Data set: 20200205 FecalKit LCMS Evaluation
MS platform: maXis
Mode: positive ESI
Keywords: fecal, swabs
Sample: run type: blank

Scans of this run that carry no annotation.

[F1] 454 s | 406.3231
406.323 1.000, 360.313 0.324, 122.070 0.129, 184.881 0.088, 235.080 0.088, 80.986 0.086, 192.066 0.084, 175.070 0.079, 107.941 0.075, 189.017 0.075, 310.168 0.075, 333.062 0.075, 391.294 0.075, 112.946 0.071, 329.947 0.071, 279.073 0.067, 337.189 0.067, 223.073 0.064, 404.264 0.060, 174.012 0.056, 144.085 0.043, 256.110 0.034

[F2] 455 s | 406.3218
406.325 1.000, 360.323 0.169, 123.059 0.094, 377.150 0.088, 267.101 0.077, 170.078 0.070, 351.172 0.068, 107.938 0.067, 239.018 0.061, 367.199 0.061, 404.275 0.061, 167.048 0.059, 205.989 0.059, 237.096 0.059, 82.914 0.058, 134.038 0.058, 291.150 0.058, 165.070 0.056, 359.940 0.056, 215.091 0.054, 286.954 0.054, 92.995 0.052, 197.063 0.052, 364.175 0.052, 196.118 0.050, 219.122 0.050, 289.132 0.050, 363.206 0.050, 284.838 0.047, 184.869 0.043, 319.211 0.038

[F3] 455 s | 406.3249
406.320 1.000, 80.917 0.217, 360.316 0.144, 149.955 0.133, 149.072 0.122, 151.048 0.098, 265.095 0.090, 336.946 0.090, 359.219 0.087, 361.313 0.079, 277.128 0.068, 362.826 0.068, 132.904 0.060, 228.037 0.060, 293.134 0.060, 255.048 0.057

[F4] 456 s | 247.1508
124.063 1.000, 247.153 0.129, 125.067 0.103, 107.031 0.057, 189.097 0.053, 165.096 0.043, 124.040 0.032

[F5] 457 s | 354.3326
331.292 1.000, 313.286 0.585, 113.053 0.446, 332.289 0.299, 295.111 0.202, 333.293 0.199, 74.994 0.178, 101.012 0.165, 82.915 0.163, 76.975 0.155, 138.042 0.123, 112.042 0.118, 123.053 0.118, 111.036 0.115, 295.273 0.115, 115.028 0.108, 213.091 0.108, 214.136 0.102, 296.261 0.102, 250.247 0.100, 78.944 0.094, 181.170 0.094, 183.043 0.094, 314.277 0.094, 337.300 0.094, 125.034 0.092, 89.014 0.089, 137.035 0.089, 158.938 0.087, 186.859 0.087, 308.101 0.087, 97.073 0.084, 330.134 0.084, 129.058 0.081, 181.064 0.079, 80.919 0.076

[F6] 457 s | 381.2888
381.293 1.000, 379.172 0.232, 242.839 0.128, 338.333 0.128, 212.190 0.124, 111.053 0.110, 125.072 0.106, 345.222 0.104, 106.924 0.102, 133.955 0.102, 134.988 0.099, 345.991 0.099, 151.127 0.097, 225.087 0.095, 123.017 0.084, 207.083 0.079, 273.237 0.079, 125.105 0.077, 270.105 0.077, 185.038 0.075, 195.085 0.075, 80.915 0.073, 97.036 0.071, 297.838 0.068, 137.030 0.066, 344.861 0.066, 249.054 0.064, 340.859 0.064, 281.159 0.062, 361.236 0.062, 321.316 0.057, 345.191 0.055, 124.999 0.049, 334.801 0.046, 173.116 0.044, 135.015 0.038

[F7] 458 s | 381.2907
381.294 1.000, 379.169 0.204, 338.331 0.131, 80.919 0.117, 124.061 0.076, 291.143 0.074, 239.135 0.068, 371.346 0.066, 235.116 0.065, 309.163 0.065, 374.942 0.063, 177.106 0.062, 211.096 0.062, 308.095 0.060, 353.200 0.060, 184.042 0.059, 325.981 0.059, 289.275 0.057, 291.120 0.057, 353.167 0.056, 177.064 0.054, 258.161 0.054, 79.991 0.051, 322.847 0.051, 206.987 0.049, 263.082 0.049, 93.042 0.046, 191.013 0.046, 138.883 0.045, 323.137 0.045, 184.864 0.043, 338.834 0.043, 152.021 0.042, 307.143 0.042, 325.199 0.042, 379.241 0.042

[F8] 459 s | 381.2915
381.289 1.000, 338.329 0.199, 146.982 0.148, 319.213 0.093, 237.096 0.092, 285.935 0.085, 193.061 0.074, 240.948 0.072, 148.098 0.067, 125.039 0.063, 122.953 0.062, 173.126 0.060, 363.319 0.058, 377.331 0.058, 195.087 0.056, 365.125 0.055, 196.849 0.053, 270.785 0.053, 379.197 0.053, 139.010 0.051, 313.189 0.051, 80.916 0.049, 182.960 0.049, 343.012 0.048, 197.060 0.046, 379.145 0.046, 320.321 0.044, 297.164 0.040, 359.094 0.040, 235.053 0.037, 345.156 0.033

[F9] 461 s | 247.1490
124.062 1.000, 165.091 0.105, 125.065 0.077, 213.131 0.034

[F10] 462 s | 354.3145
331.291 1.000, 354.313 0.938, 313.280 0.455, 332.293 0.363, 89.013 0.353, 113.050 0.279, 99.034 0.251, 314.281 0.214, 167.160 0.152, 331.252 0.142, 101.015 0.139, 123.020 0.122, 76.973 0.107, 145.081 0.107, 137.036 0.104, 129.070 0.099, 129.053 0.097, 164.852 0.097, 352.141 0.095, 111.036 0.092, 121.029 0.092, 204.100 0.092, 225.011 0.092, 211.079 0.090, 270.987 0.090, 78.990 0.087, 83.057 0.087, 85.017 0.087, 139.052 0.087, 223.097 0.087, 297.280 0.087, 123.914 0.085, 311.269 0.082, 228.845 0.077, 175.968 0.075, 333.297 0.075

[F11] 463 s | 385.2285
385.225 1.000, 338.334 0.250, 267.229 0.229, 383.192 0.223, 383.227 0.192, 338.304 0.174, 255.121 0.168, 80.916 0.165, 85.072 0.149, 97.041 0.149, 164.026 0.143, 191.015 0.137, 311.114 0.134, 123.017 0.128, 361.034 0.128, 266.076 0.122, 127.053 0.119, 270.966 0.119, 271.150 0.113, 343.213 0.110, 129.068 0.107, 137.033 0.107, 312.009 0.104, 297.081 0.101, 366.275 0.101, 81.039 0.094, 237.094 0.094, 248.107 0.094, 250.227 0.091, 295.095 0.091, 383.272 0.091, 98.046 0.088, 139.090 0.088, 259.192 0.088, 104.964 0.064, 259.121 0.064

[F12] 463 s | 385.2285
385.227 1.000, 383.169 0.192, 123.015 0.181, 125.002 0.161, 383.260 0.147, 273.007 0.133, 164.069 0.121, 308.299 0.121, 383.213 0.119, 156.970 0.102, 303.056 0.100, 80.916 0.093, 303.300 0.093, 90.947 0.090, 319.878 0.088, 338.329 0.088, 344.077 0.088, 95.056 0.086, 339.335 0.086, 82.914 0.078, 121.081 0.078, 182.147 0.078, 340.345 0.078, 383.327 0.078, 295.138 0.074, 324.226 0.074, 115.044 0.071, 124.059 0.071, 324.316 0.071, 325.170 0.071, 200.990 0.069, 225.125 0.069, 309.129 0.069, 165.071 0.067, 191.161 0.067, 299.833 0.067

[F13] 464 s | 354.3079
331.294 1.000, 354.310 0.582, 313.283 0.207, 332.299 0.198, 99.034 0.133, 117.047 0.101, 94.988 0.085, 76.979 0.083, 129.048 0.075, 147.063 0.075, 128.953 0.073, 161.082 0.072, 80.914 0.071, 97.019 0.068, 295.270 0.068, 295.120 0.060, 314.294 0.058, 288.904 0.056, 144.032 0.055, 297.119 0.054, 147.096 0.051, 337.161 0.051, 78.988 0.049, 121.043 0.049, 131.064 0.049, 181.965 0.049, 164.007 0.047, 82.913 0.046, 113.052 0.046, 142.043 0.046, 140.122 0.045, 145.084 0.045, 181.100 0.045, 205.108 0.045, 250.145 0.045, 155.104 0.043

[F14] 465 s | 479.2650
479.268 1.000, 265.942 0.152, 393.288 0.122, 477.394 0.122, 409.226 0.114, 427.238 0.112, 115.047 0.109, 208.875 0.109, 307.101 0.109, 236.002 0.106, 267.104 0.101, 332.313 0.093, 399.128 0.093, 321.905 0.090, 323.135 0.090, 207.006 0.088, 285.953 0.085, 366.828 0.085, 444.298 0.085, 80.917 0.080, 280.898 0.080, 307.146 0.080, 150.961 0.074, 429.284 0.074, 446.794 0.074, 351.166 0.072, 137.019 0.069, 249.079 0.069, 364.941 0.069, 403.220 0.069, 82.915 0.066, 107.940 0.066, 124.965 0.066, 284.099 0.066, 371.193 0.066, 477.227 0.066

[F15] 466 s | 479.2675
477.389 1.000, 308.759 0.959, 221.120 0.837, 338.176 0.816, 342.775 0.816, 477.242 0.816, 477.316 0.796, 153.071 0.755, 324.802 0.755, 217.905 0.735, 391.207 0.735, 441.313 0.735, 93.002 0.714, 382.962 0.714, 121.077 0.694, 191.052 0.694, 367.065 0.694, 137.032 0.674, 293.136 0.674, 165.058 0.653, 99.014 0.633, 101.031 0.633, 137.109 0.633, 437.185 0.633, 443.303 0.633, 424.984 0.612, 419.074 0.592, 218.896 0.572, 455.093 0.572, 476.267 0.572, 164.993 0.551, 96.890 0.531, 191.100 0.531, 253.011 0.531, 339.780 0.531, 442.018 0.531

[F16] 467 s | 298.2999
298.296 1.000, 257.238 0.179, 116.089 0.118, 256.253 0.109, 177.064 0.102, 184.877 0.102, 263.207 0.098, 111.088 0.091, 135.055 0.091, 137.111 0.091, 141.932 0.091, 125.103 0.088, 213.122 0.088, 232.843 0.086, 256.109 0.086, 134.057 0.077, 253.233 0.075, 233.886 0.073, 281.228 0.068, 216.860 0.066, 282.263 0.063, 128.088 0.059, 239.131 0.059, 281.041 0.057, 203.978 0.054, 257.036 0.050, 165.035 0.045, 259.808 0.039, 252.217 0.036

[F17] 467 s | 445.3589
445.360 1.000, 136.068 0.112, 412.232 0.110, 86.034 0.105, 305.130 0.100, 85.072 0.097, 134.012 0.097, 269.117 0.097, 295.874 0.097, 327.132 0.097, 213.010 0.095, 80.918 0.092, 178.979 0.092, 216.031 0.087, 149.000 0.085, 181.065 0.085, 191.077 0.085, 162.007 0.082, 215.857 0.080, 427.759 0.080, 133.142 0.075, 223.085 0.075, 342.757 0.075, 315.913 0.072, 330.041 0.072, 357.149 0.067, 177.073 0.065, 284.958 0.065, 315.076 0.065, 350.898 0.065, 386.232 0.065, 411.290 0.065, 443.322 0.065, 265.936 0.060, 407.801 0.060, 443.346 0.057

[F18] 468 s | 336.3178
83.055 1.000, 319.295 0.905, 336.320 0.805, 109.073 0.621, 81.039 0.444, 277.125 0.432, 135.091 0.414, 301.276 0.396, 97.073 0.385, 320.303 0.385, 334.272 0.373, 85.071 0.349, 112.094 0.337, 303.297 0.320, 80.915 0.314, 95.058 0.302, 193.178 0.302, 196.156 0.302, 161.985 0.290, 268.245 0.290, 100.045 0.284, 321.302 0.272, 165.144 0.266, 282.259 0.266, 111.057 0.249, 121.077 0.249, 221.097 0.249, 301.200 0.249, 113.070 0.243, 155.123 0.237, 198.063 0.237, 161.115 0.231, 268.771 0.231, 333.899 0.219, 268.946 0.213, 205.899 0.207

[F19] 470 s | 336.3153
319.289 1.000, 81.038 0.602, 336.320 0.521, 114.064 0.285, 321.308 0.281, 156.118 0.232, 205.182 0.232, 184.146 0.207, 303.294 0.203, 184.867 0.187, 296.983 0.183, 139.991 0.171, 318.953 0.171, 83.054 0.163, 125.075 0.159, 137.110 0.159, 121.079 0.150, 137.027 0.146, 105.042 0.142, 240.218 0.142, 97.073 0.138, 279.099 0.138, 296.323 0.138, 93.043 0.134, 279.147 0.134, 95.056 0.130, 123.093 0.130, 149.114 0.130, 295.102 0.130, 165.142 0.126, 223.183 0.126, 301.288 0.126, 267.101 0.122, 302.793 0.122, 312.003 0.122, 320.293 0.122

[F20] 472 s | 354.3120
331.296 1.000, 354.310 0.907, 313.284 0.878, 332.297 0.444, 103.030 0.320, 131.066 0.265, 117.046 0.222, 99.034 0.204, 113.051 0.188, 97.041 0.180, 147.060 0.180, 74.998 0.167, 352.167 0.159, 295.279 0.148, 85.070 0.140, 101.014 0.140, 239.107 0.130, 111.087 0.119, 295.263 0.114, 338.334 0.114, 173.077 0.111, 111.034 0.103, 209.072 0.103, 121.040 0.101, 259.116 0.098, 259.082 0.095, 316.858 0.095, 333.283 0.093, 76.973 0.090, 122.039 0.090, 129.046 0.090, 218.847 0.090, 169.099 0.087, 339.023 0.087, 80.916 0.085, 94.986 0.085

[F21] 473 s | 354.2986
331.294 1.000, 313.295 0.327, 131.065 0.249, 113.052 0.231, 151.125 0.208, 243.013 0.142, 101.018 0.139, 85.069 0.136, 291.078 0.136, 99.034 0.124, 238.861 0.107, 332.288 0.107, 231.039 0.104, 335.241 0.104, 83.054 0.101, 117.046 0.101, 147.061 0.101, 221.099 0.101, 82.913 0.098, 289.277 0.098, 314.285 0.095, 109.076 0.092, 139.058 0.092, 175.019 0.092, 268.141 0.092, 273.868 0.092, 76.973 0.084, 166.043 0.084, 251.264 0.084, 80.916 0.078, 127.067 0.078, 150.908 0.078, 352.065 0.078, 216.052 0.075, 335.166 0.075, 138.040 0.069

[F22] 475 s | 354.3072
331.294 1.000, 313.281 0.489, 354.311 0.403, 99.035 0.321, 314.282 0.180, 100.036 0.174, 332.296 0.161, 131.066 0.151, 74.995 0.134, 333.294 0.122, 179.124 0.107, 315.282 0.101, 273.232 0.094, 83.052 0.086, 142.044 0.086, 121.964 0.084, 125.108 0.084, 144.060 0.084, 153.141 0.084, 94.047 0.082, 145.081 0.082, 224.114 0.082, 270.026 0.082, 279.152 0.082, 328.063 0.082, 310.342 0.078, 205.105 0.076, 325.970 0.076, 176.992 0.073, 155.104 0.071, 247.043 0.071, 267.179 0.071, 352.347 0.071, 181.062 0.069, 296.265 0.067, 157.065 0.063

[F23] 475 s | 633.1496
633.151 1.000, 138.036 0.143, 573.971 0.087, 361.034 0.077, 501.323 0.077, 530.321 0.068, 221.098 0.067, 550.622 0.067, 147.080 0.063, 382.146 0.063, 374.111 0.061, 571.520 0.060, 371.975 0.058, 448.920 0.058, 476.798 0.058, 179.053 0.056, 319.249 0.056, 510.313 0.056, 80.916 0.055, 223.050 0.055, 407.185 0.055, 507.136 0.055, 139.014 0.053, 195.081 0.053, 547.005 0.053, 185.873 0.051, 284.803 0.051, 433.323 0.049, 629.263 0.049, 629.381 0.049, 425.259 0.048, 443.198 0.048, 211.103 0.046, 390.301 0.046, 498.918 0.046, 291.114 0.044

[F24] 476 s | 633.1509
633.152 1.000, 604.397 0.057, 361.306 0.044, 373.097 0.042, 372.108 0.037, 379.138 0.034, 463.236 0.034, 613.486 0.032, 336.205 0.031, 585.386 0.031, 631.478 0.031, 293.129 0.030, 295.036 0.030, 552.389 0.030, 575.320 0.030, 226.930 0.029, 563.626 0.029, 247.108 0.028, 132.940 0.027, 631.229 0.027, 551.879 0.027, 446.709 0.026, 475.358 0.026, 511.194 0.026, 181.066 0.025, 207.124 0.025, 286.001 0.025, 355.149 0.025, 485.256 0.025, 587.790 0.025, 283.031 0.024, 349.105 0.024, 397.174 0.024, 573.557 0.024, 454.828 0.023, 516.015 0.023

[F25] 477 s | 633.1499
633.150 1.000, 373.090 0.031, 284.045 0.029, 225.047 0.023, 355.061 0.021, 283.031 0.021, 197.062 0.020, 385.112 0.019, 278.221 0.017, 223.050 0.016, 356.053 0.016, 626.057 0.014, 619.211 0.013, 285.992 0.013, 545.338 0.013, 585.342 0.012, 265.125 0.012, 620.603 0.012, 514.415 0.011, 631.525 0.011, 268.991 0.011, 283.068 0.011, 559.445 0.011, 485.970 0.011, 372.108 0.011, 535.087 0.011, 373.197 0.010, 409.035 0.010, 447.111 0.010, 320.897 0.010, 543.453 0.010, 377.094 0.010, 134.991 0.009, 207.012 0.009, 357.052 0.009, 359.071 0.009

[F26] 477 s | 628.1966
371.092 1.000, 355.062 0.438, 281.037 0.371, 223.047 0.332, 299.051 0.279, 284.993 0.253, 445.113 0.250, 207.014 0.234, 372.094 0.229, 357.060 0.177, 225.039 0.145, 266.987 0.140, 268.978 0.137, 265.006 0.133, 356.062 0.120, 297.065 0.117, 250.964 0.113, 446.116 0.089, 625.312 0.083, 224.044 0.082, 248.984 0.082, 373.105 0.076, 309.023 0.069, 510.278 0.066, 359.021 0.063, 347.183 0.061, 222.099 0.060, 300.047 0.060, 374.086 0.060, 479.333 0.060, 333.933 0.058, 341.008 0.058, 184.958 0.057, 341.148 0.057, 502.676 0.057, 329.185 0.054

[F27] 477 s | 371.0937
355.059 1.000, 284.995 0.326, 356.061 0.255, 137.038 0.167, 267.995 0.164, 285.993 0.159, 369.189 0.159, 358.058 0.145, 157.077 0.137, 195.084 0.137, 101.031 0.131, 286.990 0.129, 133.002 0.123, 268.984 0.121, 281.055 0.118, 137.079 0.115, 239.119 0.110, 283.013 0.107, 169.046 0.104, 369.147 0.104, 206.978 0.099, 369.250 0.099, 180.056 0.093, 203.016 0.093, 284.793 0.093, 184.862 0.090, 324.316 0.088, 253.097 0.085, 255.109 0.085, 287.136 0.085, 162.884 0.079, 331.297 0.079, 332.943 0.079, 269.259 0.077, 267.001 0.071, 325.108 0.068

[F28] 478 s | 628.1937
371.094 1.000, 355.066 0.711, 223.046 0.580, 281.040 0.329, 372.092 0.324, 266.985 0.287, 207.015 0.282, 265.007 0.251, 445.118 0.204, 373.093 0.191, 359.022 0.187, 356.060 0.184, 297.077 0.169, 301.047 0.167, 225.030 0.164, 284.997 0.153, 209.014 0.149, 226.027 0.144, 149.020 0.127, 282.039 0.125, 224.049 0.115, 269.982 0.109, 357.058 0.109, 358.077 0.105, 360.021 0.105, 147.042 0.102, 266.007 0.100, 208.017 0.098, 371.916 0.091, 250.957 0.089, 317.083 0.089, 396.724 0.089, 299.049 0.087, 300.059 0.087, 353.156 0.085, 513.247 0.085

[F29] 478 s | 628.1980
371.093 1.000, 355.064 0.583, 225.027 0.417, 223.048 0.384, 281.042 0.295, 356.068 0.295, 445.117 0.261, 284.996 0.247, 268.979 0.226, 341.013 0.220, 207.018 0.181, 373.093 0.181, 149.019 0.141, 299.047 0.141, 190.986 0.127, 340.028 0.116, 283.028 0.112, 252.157 0.108, 372.096 0.108, 267.986 0.106, 226.028 0.098, 455.186 0.093, 241.049 0.089, 209.011 0.087, 430.085 0.087, 625.049 0.085, 359.023 0.083, 227.908 0.081, 208.991 0.079, 355.237 0.079, 282.033 0.077, 357.054 0.077, 297.043 0.075, 200.844 0.073, 297.076 0.071, 387.201 0.071

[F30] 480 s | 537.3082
537.307 1.000, 184.871 0.079, 351.946 0.062, 496.972 0.052, 138.884 0.050, 355.056 0.047, 225.116 0.044, 495.281 0.041, 476.445 0.041, 405.219 0.035, 534.422 0.035, 109.074 0.034, 371.099 0.034, 429.356 0.033, 453.552 0.033, 344.055 0.032, 500.663 0.032, 416.811 0.031, 535.193 0.031, 353.167 0.030, 118.059 0.029, 182.063 0.029, 253.908 0.029, 300.799 0.029, 420.165 0.029, 479.346 0.029, 369.172 0.028, 409.307 0.026, 535.433 0.026, 533.443 0.025, 342.771 0.024, 365.190 0.024, 535.272 0.024, 210.062 0.024, 349.148 0.024, 535.322 0.023
